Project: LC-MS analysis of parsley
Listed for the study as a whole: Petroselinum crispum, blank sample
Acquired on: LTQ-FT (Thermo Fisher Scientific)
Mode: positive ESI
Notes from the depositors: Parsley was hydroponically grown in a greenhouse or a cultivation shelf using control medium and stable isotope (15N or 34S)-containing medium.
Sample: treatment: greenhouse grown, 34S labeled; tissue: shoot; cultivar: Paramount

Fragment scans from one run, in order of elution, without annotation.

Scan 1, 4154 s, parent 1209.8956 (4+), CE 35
(644.6649,10)
(1054.7966,10)
(1120.6274,16)
(1166.0527,12)
(1261.6655,42)
(1284.0310,16)
(1293.7734,9)
(1340.6510,15)
(1364.1412,13)
(1393.2892,10)
(1393.9918,14)
(1415.7976,11)
(1427.2565,11)
(1463.9833,8)
(1470.1321,13)
(1471.1166,19)
(1476.2562,100)
(1478.9402,17)
(1481.3107,7)
(1666.7533,15)
(1688.2921,8)
(1699.7728,8)

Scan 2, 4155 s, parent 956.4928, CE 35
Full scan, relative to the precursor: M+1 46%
(671.3978,6)
(705.3521,12)
(776.3416,8)
(794.3041,100)
(902.3831,5)
(920.3475,6)

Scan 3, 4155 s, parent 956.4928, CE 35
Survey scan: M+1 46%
(672.4659,6)
(706.3917,15)
(777.4283,9)
(794.4022,27)
(795.4557,100)
(819.5367,5)
(903.3571,7)
(921.5501,7)

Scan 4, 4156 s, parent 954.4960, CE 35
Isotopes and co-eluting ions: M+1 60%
(671.4493,8)
(703.4490,12)
(774.3929,9)
(792.4061,100)
(816.3374,4)
(900.3569,5)
(918.3754,5)

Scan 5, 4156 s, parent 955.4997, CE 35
(671.8684,5)
(672.5848,7)
(704.5008,9)
(775.3619,11)
(792.5139,24)
(793.3317,100)
(901.4236,5)
(919.5259,6)

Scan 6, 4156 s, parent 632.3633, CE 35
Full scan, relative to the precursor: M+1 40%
(417.1882,14)
(435.3248,100)
(578.7776,13)
(579.4363,84)
(597.2146,9)

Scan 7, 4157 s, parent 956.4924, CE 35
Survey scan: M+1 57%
(672.3777,7)
(705.6600,5)
(706.5157,10)
(777.3849,9)
(794.5278,26)
(795.5059,100)
(921.4582,6)

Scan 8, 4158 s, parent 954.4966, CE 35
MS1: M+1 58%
(671.4530,7)
(703.4583,9)
(774.3896,7)
(792.4599,100)
(900.4615,4)
(918.4150,6)

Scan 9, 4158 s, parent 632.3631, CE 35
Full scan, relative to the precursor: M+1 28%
(417.3580,16)
(435.2763,97)
(579.3434,100)
(614.3482,7)

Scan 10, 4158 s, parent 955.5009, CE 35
(672.4282,8)
(704.4488,11)
(775.3721,9)
(792.4647,23)
(793.4011,100)
(919.4407,8)

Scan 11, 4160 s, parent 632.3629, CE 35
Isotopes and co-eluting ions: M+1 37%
(417.3334,23)
(435.2885,80)
(578.7552,12)
(579.4078,100)
(597.1394,6)
(598.6794,4)

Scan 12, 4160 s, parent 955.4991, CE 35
(672.4321,7)
(703.4894,5)
(704.4865,10)
(775.4020,9)
(792.5397,29)
(793.3571,100)
(817.3654,5)
(901.4243,5)
(919.3879,8)
